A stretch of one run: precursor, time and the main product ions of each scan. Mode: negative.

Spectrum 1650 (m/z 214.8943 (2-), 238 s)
55.2620:194,55.4790:162,60.6375:248,94.9954:163,122.8935:885,125.8724:239,128.9952:408,166.9917:775,186.8971:844,194.9880:1000,
218.9429:347,218.9669:310

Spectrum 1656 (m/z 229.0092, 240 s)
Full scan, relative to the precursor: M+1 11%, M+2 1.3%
229.0093:1000

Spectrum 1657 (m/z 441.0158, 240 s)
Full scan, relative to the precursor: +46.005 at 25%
60.9920:120,80.9645:74,96.9591:93,302.1917:98,441.0168:1000

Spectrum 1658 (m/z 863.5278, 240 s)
60.9917:1000,87.8633:446,213.0147:867,352.1980:436

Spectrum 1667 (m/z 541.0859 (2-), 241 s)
60.9050:265,96.0260:176,149.4981:149,213.0143:938,215.0873:616,215.1152:564,255.2345:246,282.4623:146,497.0977:1000

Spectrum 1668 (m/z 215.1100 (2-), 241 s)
55.2314:134,56.1651:125,72.7515:168,96.3101:182,122.8929:566,125.8719:456,137.2613:139,143.3552:149,157.8618:221,166.9924:555,
186.8970:503,194.9872:1000,204.1510:160,218.9480:187,218.9669:236

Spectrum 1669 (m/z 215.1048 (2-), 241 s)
53.0576:147,60.3771:154,60.8390:337,63.0508:123,68.9946:136,73.9128:150,116.9946:251,120.8914:194,122.8931:808,125.8722:520,
128.9955:220,166.9925:688,167.0071:152,174.3474:175,178.8645:164,186.8969:673,187.4775:151,194.9879:1000

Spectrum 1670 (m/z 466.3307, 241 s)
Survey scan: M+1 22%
51.9036:148,78.9580:1000,83.9002:140,92.9503:157,168.0425:363,172.0891:143,269.2483:406,302.2346:173,377.2440:172,466.3304:869

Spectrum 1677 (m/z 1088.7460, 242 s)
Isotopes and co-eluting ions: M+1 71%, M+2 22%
101.0709:239,143.1189:262,143.9834:233,144.1015:240,155.0811:374,186.1249:281,197.1294:676,215.0403:750,215.0666:1000,256.2034:210,
262.1462:232,491.6819:184,511.0497:205,532.7574:222,730.5298:227,1088.7454:526

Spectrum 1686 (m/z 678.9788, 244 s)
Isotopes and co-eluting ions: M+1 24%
60.8660:166,71.1625:180,77.6929:174,124.4107:180,135.3533:165,156.1067:158,166.9922:800,215.3381:1000

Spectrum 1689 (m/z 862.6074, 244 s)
70.0831:565,115.8661:514,195.0222:515,213.0119:1000,219.8068:576,416.4341:528,472.4964:576,520.7013:633,672.5641:539,712.2779:521

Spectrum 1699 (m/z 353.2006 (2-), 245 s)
50.2873:34,58.8100:32,60.8669:48,71.5821:35,92.3682:38,96.9591:301,122.9746:40,138.4358:43,145.3754:38,215.3183:292,
266.9856:55,332.9794:43,353.2007:1000

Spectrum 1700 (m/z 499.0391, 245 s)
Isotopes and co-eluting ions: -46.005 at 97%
166.0167:187,213.0140:233,242.8430:172,453.0311:1000

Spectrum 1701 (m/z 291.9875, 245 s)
60.9957:37,60.9989:36,228.0250:864,291.9872:1000

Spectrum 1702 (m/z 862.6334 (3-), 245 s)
270.5062:594,302.2361:1000,435.0256:612,702.7025:594,1581.9440:570,2284.2493:544

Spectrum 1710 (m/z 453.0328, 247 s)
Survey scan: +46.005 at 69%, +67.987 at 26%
77.9488:80,143.0108:309,166.9471:106,178.2109:92,200.7636:91,213.0137:545,217.0500:166,217.0734:190,254.1690:107,255.2320:130,
264.9365:96,419.2494:97,422.0272:102,453.0348:1000

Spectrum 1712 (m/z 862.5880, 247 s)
60.9872:929,191.1412:378,213.0135:1000

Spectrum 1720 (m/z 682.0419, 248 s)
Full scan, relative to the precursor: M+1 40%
60.9888:657,84.9254:313,107.1415:330,302.1910:720,390.6858:405,453.0338:1000,682.0416:499

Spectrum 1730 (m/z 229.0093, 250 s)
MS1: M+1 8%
229.0094:1000

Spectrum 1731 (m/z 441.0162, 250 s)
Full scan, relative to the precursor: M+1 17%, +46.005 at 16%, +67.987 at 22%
86.0681:57,96.9594:190,100.0620:65,216.8356:278,380.9903:67,441.0168:1000

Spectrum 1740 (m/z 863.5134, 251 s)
60.9057:230,60.9089:139,156.8422:110,158.0641:115,198.1103:118,212.0201:109,213.0146:335,215.0900:202,215.1108:1000,841.3232:130

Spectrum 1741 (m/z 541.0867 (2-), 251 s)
54.0304:132,56.8037:133,60.7077:172,63.1403:161,72.9030:161,73.4896:164,192.8038:146,195.0222:175,205.6067:157,213.0140:1000,
217.1752:689,302.1934:164,497.0949:931

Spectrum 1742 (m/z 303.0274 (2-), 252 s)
52.3360:95,53.2948:108,60.7062:112,61.4937:111,62.0311:103,91.2868:109,104.9824:90,216.9895:207,217.1694:427,257.0217:1000,
282.9787:186

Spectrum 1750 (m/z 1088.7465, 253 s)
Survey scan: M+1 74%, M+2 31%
143.1183:452,155.0811:642,197.1287:1000,249.7979:350,325.8287:360,737.5270:361,927.6628:366,1088.7378:457

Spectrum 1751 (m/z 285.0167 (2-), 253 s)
60.9925:116,73.9495:83,79.0641:71,96.6498:68,136.2315:67,207.9905:75,216.9900:187,244.9836:163,257.0217:1000,264.9897:207

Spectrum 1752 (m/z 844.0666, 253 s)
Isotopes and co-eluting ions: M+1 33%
60.9869:1000,97.9619:525,161.0947:545,277.0722:546,338.3943:534,389.4339:489,715.5192:610

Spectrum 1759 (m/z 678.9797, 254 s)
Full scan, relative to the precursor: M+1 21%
60.9853:225,60.9886:451,166.9920:1000,195.1305:237,305.8368:231,581.2299:231

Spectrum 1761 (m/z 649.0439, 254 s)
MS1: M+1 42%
60.9879:432,74.9981:183,94.1135:190,123.9130:191,234.1232:225,441.7995:179,612.1741:187,649.0465:1000

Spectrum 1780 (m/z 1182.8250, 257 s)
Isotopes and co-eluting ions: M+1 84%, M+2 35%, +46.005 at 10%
141.1487:535,143.1193:665,178.8320:639,197.1288:1000

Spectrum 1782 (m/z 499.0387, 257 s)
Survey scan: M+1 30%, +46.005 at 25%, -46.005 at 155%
55.0426:158,87.9221:139,169.1084:142,256.1524:175,453.0330:1000

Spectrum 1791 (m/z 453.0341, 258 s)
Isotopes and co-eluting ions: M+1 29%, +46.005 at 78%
79.9845:92,122.0811:113,126.8802:256,143.0107:270,177.8864:101,213.0139:615,217.0527:314,267.7929:97,325.2451:100,427.1953:94,
453.0325:1000

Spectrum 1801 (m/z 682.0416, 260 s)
60.9877:1000,189.9394:454,213.0150:595,254.1006:469,401.6652:409,453.0316:808,563.8560:451,682.0383:645

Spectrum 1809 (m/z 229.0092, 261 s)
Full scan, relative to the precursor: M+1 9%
229.0091:1000

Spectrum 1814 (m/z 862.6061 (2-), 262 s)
60.9069:357,71.3832:207,115.1459:171,115.6614:198,139.4499:155,213.0147:421,215.1025:1000,215.1276:318,375.9540:178

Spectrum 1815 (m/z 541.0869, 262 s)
87.9345:184,213.0141:748,217.1634:295,217.1882:330,497.0963:1000

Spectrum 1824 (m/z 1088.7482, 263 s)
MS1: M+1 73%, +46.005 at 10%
143.1189:280,155.0823:489,183.8512:218,186.1236:213,197.1294:533,220.1999:192,299.2097:215,302.1802:350,658.3809:219,893.6216:589,
1088.7576:1000

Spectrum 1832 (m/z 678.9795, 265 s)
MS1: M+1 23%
60.8178:338,63.5798:170,166.9925:1000,215.6845:692,215.7106:377,302.2323:176,414.1074:165

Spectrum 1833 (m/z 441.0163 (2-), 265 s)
52.3295:47,53.9001:54,59.1823:46,59.3287:43,60.6004:52,60.9897:60,96.9587:166,215.6371:49,215.6739:93,215.7115:104,
217.9416:51,302.2360:119,354.6953:59,362.7875:54,419.4621:57,441.0169:1000

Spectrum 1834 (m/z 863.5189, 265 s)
60.9883:865,213.0151:1000,703.6260:475,748.2808:365

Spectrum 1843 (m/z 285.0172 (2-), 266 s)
55.3805:79,60.9899:100,64.2055:74,85.5983:81,98.6882:93,178.9923:110,216.9895:185,219.6028:94,244.9845:232,257.0211:1000,
264.9908:346,302.2338:146

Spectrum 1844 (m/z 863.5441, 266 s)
60.9859:400,60.9889:744,132.9660:442,181.9266:430,213.0140:1000

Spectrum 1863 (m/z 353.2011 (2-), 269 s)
50.5470:34,56.3223:32,57.7414:34,60.6404:51,62.5815:28,79.9561:32,96.9592:340,122.9750:29,218.9459:67,218.9658:35,
238.8698:33,312.9935:47,332.9767:52,353.2013:1000

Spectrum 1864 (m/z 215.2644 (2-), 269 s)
51.6330:105,120.8920:129,122.8931:679,125.8725:927,128.9952:141,157.8627:324,166.9922:512,168.8860:181,186.8973:861,190.0791:135,
194.9874:1000,195.0064:228,206.2538:120,213.2629:132,218.9425:294,230.9176:145

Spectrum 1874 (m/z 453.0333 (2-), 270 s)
53.7146:63,60.8266:161,62.6251:80,69.9685:80,75.0693:73,97.6847:82,143.0106:193,213.0146:421,215.5924:450,226.3130:79,
239.8832:82,383.0269:78,453.0345:1000,455.0438:73

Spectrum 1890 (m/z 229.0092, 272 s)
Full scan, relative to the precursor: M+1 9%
229.0091:1000

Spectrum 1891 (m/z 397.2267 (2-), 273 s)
50.1403:39,52.8297:34,60.7011:57,72.4772:37,80.6328:35,96.9591:403,119.9403:37,150.2077:35,217.2619:157,290.9857:38,
313.2208:39,336.0582:41,349.8245:40,376.9860:51,382.2163:39,397.2262:1000

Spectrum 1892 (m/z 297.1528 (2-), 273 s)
59.3921:8,60.9952:17,81.9830:8,103.0416:10,109.2085:10,182.8622:10,183.0115:95,183.1379:11,184.0197:17,214.7968:66,
214.8226:22,228.9898:14,248.9942:21,253.2517:9,256.9834:34,276.9901:29,279.2351:13,297.1530:1000,319.0575:9

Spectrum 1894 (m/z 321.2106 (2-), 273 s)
96.9591:443,146.9603:39,174.9548:28,216.8972:43,216.9228:24,252.9885:26,254.9867:28,280.9817:19,300.9916:51,321.2109:1000

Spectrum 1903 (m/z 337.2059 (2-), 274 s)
79.9560:17,96.9589:353,102.9479:28,122.9752:14,146.9377:27,217.1749:49,266.9864:23,316.9824:53,337.2061:1000

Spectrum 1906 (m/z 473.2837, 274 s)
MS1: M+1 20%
58.5499:35,60.8431:94,61.3492:44,110.7342:37,152.3334:40,199.6846:39,203.1251:38,215.4644:272,277.9349:42,473.2826:1000

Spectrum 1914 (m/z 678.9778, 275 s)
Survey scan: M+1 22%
166.9920:772,179.8161:177,194.1459:173,215.8529:1000

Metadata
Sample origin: Mus musculus
Acquired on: Thermo Q Exactive HF-X Orbitrap
Preparation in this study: Flash-frozen liver crushed, extracted with water/methanol/MTBE with EquiSplash internal standard, reconstituted in IPA; RP C18 BEH LC, positive/negative switching, top 5 DDA on Q Exactive.
Material: liver
Strain: C57BL/6J
Genotype: wild type
Extract: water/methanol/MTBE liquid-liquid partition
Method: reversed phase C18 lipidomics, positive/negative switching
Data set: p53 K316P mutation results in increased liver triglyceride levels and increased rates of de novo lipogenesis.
